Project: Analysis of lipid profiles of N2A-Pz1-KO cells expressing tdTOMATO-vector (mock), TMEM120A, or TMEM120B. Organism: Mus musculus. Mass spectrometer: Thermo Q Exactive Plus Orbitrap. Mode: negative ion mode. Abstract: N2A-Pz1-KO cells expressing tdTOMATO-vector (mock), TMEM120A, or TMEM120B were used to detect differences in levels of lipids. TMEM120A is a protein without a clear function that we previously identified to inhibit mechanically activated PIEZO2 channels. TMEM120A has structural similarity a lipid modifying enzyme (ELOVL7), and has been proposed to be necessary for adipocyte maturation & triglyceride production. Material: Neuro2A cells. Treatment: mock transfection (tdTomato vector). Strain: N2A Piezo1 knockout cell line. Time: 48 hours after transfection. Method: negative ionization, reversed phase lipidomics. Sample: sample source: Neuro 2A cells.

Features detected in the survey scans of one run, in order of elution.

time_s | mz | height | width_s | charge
880 | 698.6320 | 5.6e4 | 10 | -
880 | 799.6633 | 5.1e4 | 8 | -
880 | 969.7568 | 3.3e5 | 11 | 1
880 | 887.6971 | 2.1e5 | 13 | -
880 | 681.5055 | 6.7e4 | 9 | -
880 | 318.9046 | 5.5e4 | 17 | -
881 | 877.6756 | 3.9e5 | 13 | 1
881 | 935.7244 | 1.9e5 | 11 | 1
881 | 565.5203 | 1.8e5 | 15 | 1
881 | 599.5560 | 1.6e5 | 9 | -
881 | 596.5622 | 1.5e5 | 10 | -
881 | 922.6930 | 1.4e5 | 12 | -
881 | 943.6861 | 1.2e5 | 11 | -
881 | 1044.6020 | 9.4e4 | 11 | -
881 | 1029.6112 | 9.2e4 | 7 | -
881 | 766.5717 | 8.8e4 | 10 | -
881 | 658.5964 | 7.8e4 | 9 | -
881 | 957.7207 | 5.8e4 | 5 | -
881 | 764.5473 | 5.4e4 | 14 | -
881 | 963.7505 | 5.4e4 | 4 | -
881 | 315.2539 | 4.8e4 | 4 | -
881 | 289.0314 | 4.8e4 | 10 | -
881 | 711.5587 | 4.7e4 | 3 | -
881 | 691.5534 | 1.1e5 | 11 | -
881 | 761.5748 | 5.8e4 | 9 | -
881 | 1039.7971 | 5.6e4 | 7 | -
881 | 668.5752 | 5.2e4 | 8 | -
881 | 911.6965 | 4.7e4 | 4 | -
882 | 507.5144 | 3.2e5 | 21 | -
882 | 685.4648 | 1.3e5 | 12 | -
882 | 900.7281 | 6.0e4 | 13 | -
882 | 293.1793 | 5.3e4 | 19 | -
882 | 886.6936 | 4.0e5 | 13 | -
882 | 1028.6077 | 2.6e5 | 11 | -
882 | 657.5939 | 2.0e5 | 8 | -
882 | 849.6651 | 2.0e5 | 13 | -
882 | 611.5260 | 1.8e5 | 10 | 1
882 | 956.7171 | 1.5e5 | 13 | -
882 | 571.5339 | 1.3e5 | 10 | -
882 | 914.6880 | 1.2e5 | 15 | -
